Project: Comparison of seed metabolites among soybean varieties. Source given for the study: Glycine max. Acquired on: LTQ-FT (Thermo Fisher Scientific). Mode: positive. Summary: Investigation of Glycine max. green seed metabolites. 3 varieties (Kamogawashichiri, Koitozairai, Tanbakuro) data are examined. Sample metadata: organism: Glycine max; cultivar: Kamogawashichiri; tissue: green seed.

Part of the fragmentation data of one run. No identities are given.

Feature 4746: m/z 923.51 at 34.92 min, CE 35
{"MZ": [423.43,581.30,725.12,566.93,405.46,599.46,743.13,549.23,441.36,365.37,584.94],
 "rel": [100,77,64,41,22,13,13,9,7,6,4]}

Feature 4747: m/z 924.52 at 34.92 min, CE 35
{"MZ": [423.37,581.33,725.11,566.98,405.35,424.44,726.13,582.51,743.03,599.30,568.03,585.00,441.32,365.39,549.10,406.47,600.29,744.12],
 "rel": [100,82,62,55,29,22,20,17,16,14,12,7,7,6,6,5,5,3]}

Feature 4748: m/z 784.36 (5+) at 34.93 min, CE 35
{"MZ": [956.19,943.81,944.43,955.45,952.16,765.45,938.64,764.83,905.47,949.20,951.35,919.25,909.59,941.47],
 "rel": [100,13,10,10,7,5,4,3,3,3,3,3,2,2]}

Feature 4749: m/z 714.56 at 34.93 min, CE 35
{"MZ": [696.33,534.43,573.46,574.53,516.60],
 "rel": [100,18,10,3,2]}

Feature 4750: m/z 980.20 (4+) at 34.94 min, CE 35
{"MZ": [1216.16,934.20,1274.04,1217.18,955.83,951.68,1275.02,1153.82,1267.93,1212.29,1207.05,936.90,956.50,1196.41,1264.88,930.12,1201.59,957.23],
 "rel": [100,57,40,34,25,19,18,17,17,17,16,15,15,13,13,13,11,11]}

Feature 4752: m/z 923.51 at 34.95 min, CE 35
{"MZ": [423.45,581.29,725.14,566.97,405.40,599.29,742.97,365.30,441.27,549.01,584.90,424.53],
 "rel": [100,85,73,54,29,24,18,7,6,6,6,2]}

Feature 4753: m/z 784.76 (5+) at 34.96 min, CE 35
{"MZ": [956.33,955.64,944.40,943.64,764.80,952.66,951.45,957.38,919.26,765.51,948.96,937.83,938.68,931.42,919.98,912.24,909.92,941.19],
 "rel": [100,58,30,11,10,9,8,8,6,6,5,4,4,4,3,3,3,2]}

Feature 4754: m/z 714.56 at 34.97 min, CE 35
{"MZ": [696.38,534.39,573.50,574.56,516.59,552.15],
 "rel": [100,18,9,4,2,2]}

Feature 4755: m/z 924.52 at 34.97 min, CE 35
{"MZ": [423.36,581.32,725.16,567.08,424.46,582.38,405.44,726.13,599.31,743.09,549.20,568.08,365.37,585.21,441.27,744.10,406.47,566.44],
 "rel": [100,69,67,39,27,25,21,17,16,13,11,9,7,6,6,6,5,5]}

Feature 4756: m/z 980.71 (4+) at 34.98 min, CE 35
{"MZ": [1216.14,1274.21,934.00,934.66,955.87,1217.09,1275.13,1154.19,1206.76,929.58,926.86,1207.38,957.60,956.61,962.72,1269.00,1200.91,950.57],
 "rel": [100,59,55,34,34,32,30,27,21,21,17,17,17,15,15,14,14,14]}

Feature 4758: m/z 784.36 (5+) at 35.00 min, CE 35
{"MZ": [956.28,955.66,944.03,765.09,956.94,952.51,919.02,938.64,944.93,949.17,761.89,905.98,937.83,912.46,769.90,909.58,927.66,948.32],
 "rel": [100,87,32,16,15,11,8,7,7,6,6,6,4,4,4,4,4,4]}

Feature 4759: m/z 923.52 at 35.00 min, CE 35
{"MZ": [423.32,581.40,725.11,567.05,405.45,599.27,743.13,441.32,549.03,365.41,585.03,582.49,424.42,725.95,584.40,566.44,269.33],
 "rel": [100,76,59,40,32,16,13,8,8,6,5,3,3,3,2,2,2]}

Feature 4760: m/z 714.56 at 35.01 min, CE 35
{"MZ": [696.36,534.43,573.44,574.60,516.58],
 "rel": [100,16,9,4,3]}

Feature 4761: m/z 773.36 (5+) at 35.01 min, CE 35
{"MZ": [941.60,942.35,753.64,930.05,929.44,923.98,938.16,934.58,930.70,904.88,938.76,936.99,905.87,917.30,747.96],
 "rel": [100,45,16,14,13,7,6,6,5,5,4,4,4,2,2]}

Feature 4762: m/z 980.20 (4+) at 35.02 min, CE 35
{"MZ": [1215.95,1216.85,1274.67,934.38,956.10,1206.63,1273.74,926.98,1154.80,1268.93,957.27,1153.78,952.00,1212.59,929.48,949.53,1211.08,1183.36],
 "rel": [100,69,66,62,49,38,36,30,24,19,19,18,16,16,16,16,15,14]}

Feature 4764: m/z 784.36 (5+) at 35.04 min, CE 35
{"MZ": [956.14,943.94,764.88,955.39,944.74,952.47,951.48,949.55,938.39,919.15,759.71,904.99,948.90],
 "rel": [100,17,8,8,7,7,5,4,4,4,2,2,2]}

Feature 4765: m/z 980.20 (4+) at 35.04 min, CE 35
{"MZ": [1216.06,1274.29,955.81,933.99,1207.21,1217.21,1153.81,1201.89,962.29,919.04,929.78,1248.65,964.75,934.76,926.94,951.31,1155.69,1154.76],
 "rel": [100,57,49,46,34,25,21,18,18,16,15,15,14,14,14,13,13,12]}

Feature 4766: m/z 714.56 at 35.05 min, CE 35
{"MZ": [696.40,534.44,573.46,574.48,516.60,552.14],
 "rel": [100,15,10,4,3,2]}

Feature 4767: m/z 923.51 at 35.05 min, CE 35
{"MZ": [423.43,581.34,725.13,566.99,405.45,599.35,424.51,743.01,365.42,549.20,726.02,441.23,582.17,363.50,585.06],
 "rel": [100,76,60,47,25,19,13,11,8,8,6,5,4,3,3]}

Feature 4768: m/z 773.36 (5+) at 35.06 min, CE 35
{"MZ": [941.89,929.70,930.56,753.75,938.41,923.91,905.00,937.30,941.05,934.96,905.87,747.87],
 "rel": [100,17,10,8,6,5,5,4,4,4,2,2]}

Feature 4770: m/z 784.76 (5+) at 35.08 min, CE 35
{"MZ": [956.04,944.45,943.77,957.11,952.48,764.90,919.13,920.09,951.35,949.37,938.08,765.61,909.11,938.82],
 "rel": [100,10,10,10,9,8,4,3,3,3,3,3,2,2]}

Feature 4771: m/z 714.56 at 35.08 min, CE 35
{"MZ": [696.40,534.38,573.49,574.54,516.55,552.07],
 "rel": [100,18,11,3,3,3]}

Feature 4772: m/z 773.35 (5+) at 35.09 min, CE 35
{"MZ": [941.96,929.60,941.28,930.30,753.52,923.95,905.09,937.82,934.47,730.89,937.03,916.62,938.66,935.17,912.41],
 "rel": [100,18,18,14,9,5,5,4,4,3,3,3,3,2,2]}

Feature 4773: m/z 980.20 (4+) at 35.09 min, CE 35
{"MZ": [1216.90,1274.05,1215.58,1216.24,1154.03,1206.86,1274.82,933.98,1183.26,955.48,934.93,929.86,962.46,957.40,1269.05,1268.14,952.27,948.81],
 "rel": [100,97,90,84,77,74,73,73,61,53,49,48,48,43,43,36,32,32]}

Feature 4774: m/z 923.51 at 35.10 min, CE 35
{"MZ": [423.32,581.38,725.12,566.98,599.43,405.46,743.02,424.34,726.16,549.11,441.15,365.28,584.93,743.90,582.38,568.14,617.61,441.76],
 "rel": [100,79,55,50,22,19,14,14,11,9,6,4,4,4,3,3,2,2]}

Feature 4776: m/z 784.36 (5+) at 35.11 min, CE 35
{"MZ": [956.29,955.56,944.54,943.82,765.09,952.06,919.22,937.98,952.97,948.64,949.60],
 "rel": [100,16,12,10,10,7,4,4,4,3,2]}

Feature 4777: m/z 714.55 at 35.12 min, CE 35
{"MZ": [696.34,534.38,573.51,552.01,574.61,516.52,697.24],
 "rel": [100,16,10,4,4,3,2]}

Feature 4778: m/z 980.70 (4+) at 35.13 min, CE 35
{"MZ": [934.32,1216.06,1216.85,955.74,1275.15,1207.26,1274.20,948.72,1206.47,962.35,1154.11,1210.14,1264.65,929.63,1268.16,914.90,964.74,951.56],
 "rel": [100,86,54,46,44,42,38,34,32,25,24,23,22,20,19,15,15,14]}

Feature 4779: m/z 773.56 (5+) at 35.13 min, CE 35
{"MZ": [941.96,929.78,753.85,938.50,941.08,937.41,930.69,934.45,924.34,904.71,923.72,905.49,748.05,755.05],
 "rel": [100,21,6,6,5,5,4,4,4,3,3,2,2,2]}

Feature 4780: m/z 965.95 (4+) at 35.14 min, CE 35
{"MZ": [1215.92,1216.87,919.80,951.15,941.93,1206.83,1255.51,941.30,1254.72,920.67,1201.44,934.26,1182.85,1153.86,890.85,1193.19,1249.77,912.94],
 "rel": [100,83,78,56,47,42,41,41,41,33,29,27,25,25,23,22,20,19]}

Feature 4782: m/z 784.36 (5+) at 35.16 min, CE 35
{"MZ": [955.93,956.64,943.88,765.03,944.70,951.81,952.73,938.51,919.17,948.71,909.48,760.23,739.03],
 "rel": [100,40,21,13,9,9,6,6,5,4,3,2,2]}

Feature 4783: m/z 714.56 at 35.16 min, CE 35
{"MZ": [696.35,534.48,573.48,574.48,552.17,516.49],
 "rel": [100,17,11,4,3,2]}

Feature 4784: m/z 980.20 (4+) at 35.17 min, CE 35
{"MZ": [1216.01,1216.95,934.02,1274.75,1273.99,955.84,934.79,1207.18,929.84,956.62,1210.17,962.20,1268.92,1206.27,949.50,1201.59,1225.06,1275.41],
 "rel": [100,61,54,53,51,41,40,32,27,26,21,21,20,19,18,18,17,15]}

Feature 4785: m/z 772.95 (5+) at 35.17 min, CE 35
{"MZ": [941.93,929.98,938.09,753.51,929.32,934.55,904.95,930.74,924.24,937.18,923.33,754.23,917.04,905.90,935.43],
 "rel": [100,13,6,6,5,5,5,5,3,3,2,2,2,2,2]}

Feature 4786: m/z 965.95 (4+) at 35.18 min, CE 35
{"MZ": [941.42,920.24,1215.98,1216.86,1255.06,951.00,1255.87,1183.53,919.50,1206.24,1154.70,1201.90,1249.12,942.31,905.00,1200.90,1193.12,943.52],
 "rel": [100,97,84,60,58,51,51,34,33,30,25,23,23,23,22,21,20,20]}

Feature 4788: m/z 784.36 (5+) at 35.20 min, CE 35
{"MZ": [956.17,944.02,955.46,764.67,952.97,952.27,944.99,765.34,949.17,919.11,951.44,937.08,941.75,938.68,932.25,759.66,957.67],
 "rel": [100,24,13,7,5,4,4,3,3,3,3,3,3,3,2,2,2]}

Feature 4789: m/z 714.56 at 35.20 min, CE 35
{"MZ": [696.41,534.41,573.53,574.53,552.28,516.53],
 "rel": [100,17,12,5,2,2]}

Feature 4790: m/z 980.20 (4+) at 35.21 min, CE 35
{"MZ": [1274.17,1216.51,934.24,1215.84,929.74,1207.39,949.20,1211.70,1259.07,1275.10,1206.48,1267.93,962.31,956.35,1217.38,1212.59,935.17,1210.51],
 "rel": [100,89,81,56,36,30,30,28,26,26,25,25,25,24,24,22,22,20]}

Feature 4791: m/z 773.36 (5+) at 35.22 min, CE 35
{"MZ": [941.69,942.49,930.08,753.63,929.43,938.25,934.51,904.92,923.91,941.08,755.52,754.39,937.26,930.97,917.06,935.51,730.96,905.76],
 "rel": [100,33,15,9,7,6,6,5,5,4,3,3,3,3,2,2,2,2]}

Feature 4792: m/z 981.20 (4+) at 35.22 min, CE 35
{"MZ": [934.26,1215.95,1216.93,1274.55,1273.72,955.81,949.11,1201.78,1154.29,1206.61,1207.43,1268.29,1258.41,935.12,952.09,951.30,1269.08,1212.48],
 "rel": [100,97,82,59,58,44,33,26,25,23,22,21,21,18,17,17,15,15]}

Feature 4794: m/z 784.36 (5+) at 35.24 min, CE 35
{"MZ": [955.83,956.57,944.41,943.56,952.14,765.37,764.70,938.10,919.38,939.57,952.96,948.86,951.23,941.79,949.76,931.48,923.91,933.92],
 "rel": [100,68,26,10,8,7,6,6,5,4,4,3,3,3,3,2,2,2]}

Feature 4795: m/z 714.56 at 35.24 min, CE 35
{"MZ": [696.38,534.46,573.51,552.09,574.57,516.61],
 "rel": [100,15,11,2,2,2]}

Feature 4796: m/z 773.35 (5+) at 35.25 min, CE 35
{"MZ": [941.59,942.35,930.27,929.49,753.75,938.22,937.35,904.97,934.79,938.95,924.39,905.83,923.55,934.15,917.27,730.50,755.69,747.88],
 "rel": [100,70,19,15,12,9,7,5,5,4,4,3,3,3,3,2,2,2]}

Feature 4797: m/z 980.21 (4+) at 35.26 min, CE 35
{"MZ": [1215.93,934.31,1274.55,1216.86,962.11,955.90,1206.57,1207.33,951.86,1154.22,950.87,1201.50,1265.19,956.94,1273.69,930.42,1210.11,1258.62],
 "rel": [100,79,74,74,44,43,34,28,26,26,23,22,20,18,17,16,16,15]}

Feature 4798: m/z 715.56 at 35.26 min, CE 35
{"MZ": [696.42,697.43,534.37,573.46,574.56,535.48,552.17,516.58],
 "rel": [100,35,17,11,5,4,3,2]}

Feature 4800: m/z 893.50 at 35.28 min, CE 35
{"MZ": [725.10,423.37,581.51,567.01,742.97,405.54,599.34,549.17,580.87,585.21,760.93,441.20,404.93,365.44,295.41,403.64],
 "rel": [100,93,86,55,40,19,14,14,11,10,9,8,4,3,2,2]}

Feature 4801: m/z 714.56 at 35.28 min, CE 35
{"MZ": [696.39,534.43,573.50,574.51,552.23,516.56],
 "rel": [100,16,12,3,3,2]}

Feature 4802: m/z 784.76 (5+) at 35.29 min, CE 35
{"MZ": [956.24,944.24,943.62,919.19,765.34,951.23,952.17,938.34,764.73,944.96,955.31,949.76,948.91,905.39,909.62],
 "rel": [100,12,6,6,5,4,4,3,3,2,2,2,2,2,2]}

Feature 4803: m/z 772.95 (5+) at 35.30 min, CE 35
{"MZ": [941.95,930.02,753.59,941.16,938.06,923.81,904.79,905.67,929.14,934.95,927.03,939.07,934.22,937.07],
 "rel": [100,23,9,8,7,4,4,3,3,2,2,2,2,2]}

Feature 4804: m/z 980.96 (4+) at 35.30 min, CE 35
{"MZ": [1215.97,934.16,1273.85,1274.79,1216.77,1207.23,956.13,929.75,955.32,957.03,1154.66,1206.40,950.67,1153.70,1269.15,1268.08,962.36,1210.77],
 "rel": [100,92,76,65,62,51,48,42,36,28,28,24,20,20,20,19,17,17]}

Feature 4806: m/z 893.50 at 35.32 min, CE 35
{"MZ": [725.11,423.42,581.34,567.01,405.36,743.08,742.44,584.84,760.95,549.17,441.39,599.54,365.42,598.93,566.33,299.28],
 "rel": [100,86,82,45,20,19,14,12,10,7,6,6,5,5,5,2]}

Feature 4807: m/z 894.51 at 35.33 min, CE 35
{"MZ": [725.14,423.36,581.31,742.94,566.94,582.43,726.24,585.01,405.49,424.41,760.96,599.21,441.21,549.24,568.06,744.11,365.35,761.89],
 "rel": [100,66,59,53,53,16,15,14,14,13,12,10,8,8,7,4,4,4]}

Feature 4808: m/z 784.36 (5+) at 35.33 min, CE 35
{"MZ": [955.76,956.51,944.26,764.83,943.62,951.98,952.66,937.75,949.37,742.28,912.69,919.36,951.30,948.63,944.99,765.74,938.68,905.60],
 "rel": [100,90,23,14,11,8,8,7,5,4,4,4,4,4,3,3,3,3]}

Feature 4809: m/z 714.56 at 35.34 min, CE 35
{"MZ": [696.36,534.40,573.50,574.59,516.61,697.43,552.12],
 "rel": [100,16,10,3,3,2,2]}

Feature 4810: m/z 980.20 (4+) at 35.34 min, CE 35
{"MZ": [934.08,1215.89,1207.06,1216.72,1273.83,1274.67,956.09,952.14,1153.78,951.34,929.71,1268.38,1258.29,1183.42,944.83,949.08,1201.62,957.05],
 "rel": [100,92,85,81,60,56,39,36,35,33,32,31,30,29,25,24,24,23]}

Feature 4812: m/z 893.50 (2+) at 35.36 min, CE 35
{"MZ": [423.34,725.28,581.35,567.00,743.04,724.65,405.45,599.19,441.29,584.58,585.23,742.38,760.94,365.40,549.40,548.77,760.29,451.54],
 "rel": [100,99,96,60,33,27,19,16,14,7,7,6,5,5,5,4,3,3]}

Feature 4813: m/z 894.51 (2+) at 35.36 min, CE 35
{"MZ": [725.17,423.33,581.34,566.96,742.90,726.20,585.08,582.34,405.39,760.98,424.40,567.99,441.28,599.26,549.02,743.98,742.11,365.43],
 "rel": [100,71,61,52,43,19,15,13,12,11,10,8,8,8,7,7,4,3]}

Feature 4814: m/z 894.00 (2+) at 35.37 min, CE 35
{"MZ": [725.10,423.33,581.38,567.01,743.01,405.41,584.97,599.32,441.31,761.02,549.07,726.24,582.51,742.16,568.11,424.44,365.42],
 "rel": [100,82,70,58,47,15,13,11,8,8,7,7,6,5,4,4,3]}

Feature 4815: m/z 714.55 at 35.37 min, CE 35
{"MZ": [696.33,534.40,573.46,574.61,552.04],
 "rel": [100,16,11,4,2]}

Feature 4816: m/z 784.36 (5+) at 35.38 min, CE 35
{"MZ": [956.19,943.88,944.70,919.32,952.12,764.98,955.25,938.09,765.62,952.89,949.66,951.21,948.66],
 "rel": [100,14,7,6,5,5,5,3,3,3,3,2,2]}

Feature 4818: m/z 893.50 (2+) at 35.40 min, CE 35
{"MZ": [725.23,423.36,581.31,567.01,743.18,405.51,599.38,585.14,742.54,441.49,549.25,365.36,761.26,440.89,566.34,760.41],
 "rel": [100,80,79,43,25,18,11,9,8,5,5,4,3,3,3,3]}

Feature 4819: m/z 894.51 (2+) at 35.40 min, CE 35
{"MZ": [725.13,423.32,581.29,567.01,743.13,584.98,726.07,742.47,582.39,760.94,744.06,405.38,568.04,424.49,599.28,441.30,566.39,549.09],
 "rel": [100,67,55,43,38,22,19,17,16,14,12,10,10,9,8,5,5,4]}

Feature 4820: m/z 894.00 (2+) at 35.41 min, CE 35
{"MZ": [725.14,581.35,423.35,567.01,742.97,584.96,405.38,599.30,441.26,761.04,582.26,726.14,549.18,742.25,424.46,760.39,744.11,365.30],
 "rel": [100,64,63,49,40,15,14,12,8,6,6,6,6,4,4,4,3,2]}

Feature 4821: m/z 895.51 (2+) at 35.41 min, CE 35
{"MZ": [725.11,726.11,423.40,567.12,743.02,743.99,581.36,582.36,568.06,424.36,760.99,585.08,727.17,441.30,405.37,586.00,762.02,742.32],
 "rel": [100,92,75,64,61,47,45,42,40,39,22,19,15,11,11,10,10,9]}

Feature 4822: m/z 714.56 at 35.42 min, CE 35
{"MZ": [696.40,534.35,573.47,516.61,574.57,552.05],
 "rel": [100,16,13,4,3,3]}

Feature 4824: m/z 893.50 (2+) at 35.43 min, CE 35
{"MZ": [423.30,725.24,581.40,567.18,743.20,405.36,742.60,724.52,585.09,599.37,566.43,441.50,549.30,365.41,760.56,761.27,617.30,440.88],
 "rel": [100,94,93,43,30,25,18,12,10,10,9,8,7,5,4,3,3,2]}

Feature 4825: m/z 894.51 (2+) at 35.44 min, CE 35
{"MZ": [725.13,423.35,742.86,566.99,581.34,585.02,726.19,405.42,582.37,424.40,599.27,760.99,441.32,744.06,568.02,549.06,760.37,365.38],
 "rel": [100,63,58,58,54,15,14,12,12,10,8,8,7,6,6,6,3,3]}

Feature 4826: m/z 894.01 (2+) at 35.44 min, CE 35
{"MZ": [725.07,423.37,581.29,566.97,743.10,405.34,742.48,584.92,760.88,599.49,441.14,726.23,424.49,549.19,582.30,616.96,598.79,365.34],
 "rel": [100,92,80,65,40,20,16,16,13,12,11,10,9,9,7,4,3,3]}

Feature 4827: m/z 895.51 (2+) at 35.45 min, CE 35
{"MZ": [725.22,726.16,743.02,423.33,567.05,581.38,424.47,568.12,582.36,744.05,761.05,585.18,405.49,599.22,441.35,742.31,762.02,549.10],
 "rel": [100,92,69,68,65,55,40,40,38,36,25,24,12,11,11,11,11,9]}

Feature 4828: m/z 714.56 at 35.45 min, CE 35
{"MZ": [696.39,534.38,573.49,574.56,551.99,516.52],
 "rel": [100,17,9,4,2,2]}

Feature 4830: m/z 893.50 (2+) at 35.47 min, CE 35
{"MZ": [725.17,423.42,581.37,567.17,742.89,405.38,566.55,599.41,585.27,441.33,761.10,549.28,584.62,365.33,617.24,451.38],
 "rel": [100,98,86,39,37,19,13,13,9,8,7,6,6,5,2,2]}

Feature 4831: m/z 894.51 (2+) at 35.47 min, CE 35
{"MZ": [725.15,423.36,581.30,743.03,566.96,726.29,761.02,424.52,582.31,585.03,405.39,599.28,549.06,568.10,742.30,441.26,617.08,744.17],
 "rel": [100,71,57,52,51,16,15,15,14,13,13,10,9,9,8,8,3,3]}

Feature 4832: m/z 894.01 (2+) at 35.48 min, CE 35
{"MZ": [725.13,423.36,581.33,566.94,742.95,405.38,585.09,599.35,761.08,582.30,441.27,424.48,549.18,726.18,365.27,744.03,742.13],
 "rel": [100,85,68,62,48,14,13,10,9,9,9,8,7,7,5,3,2]}

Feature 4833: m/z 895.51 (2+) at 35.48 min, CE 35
{"MZ": [725.17,726.19,423.30,566.98,743.07,581.35,424.36,744.06,582.32,568.02,585.16,761.12,742.40,441.18,760.51,405.42,599.10,586.19],
 "rel": [100,87,69,68,57,49,41,38,36,30,17,14,12,12,10,10,9,9]}
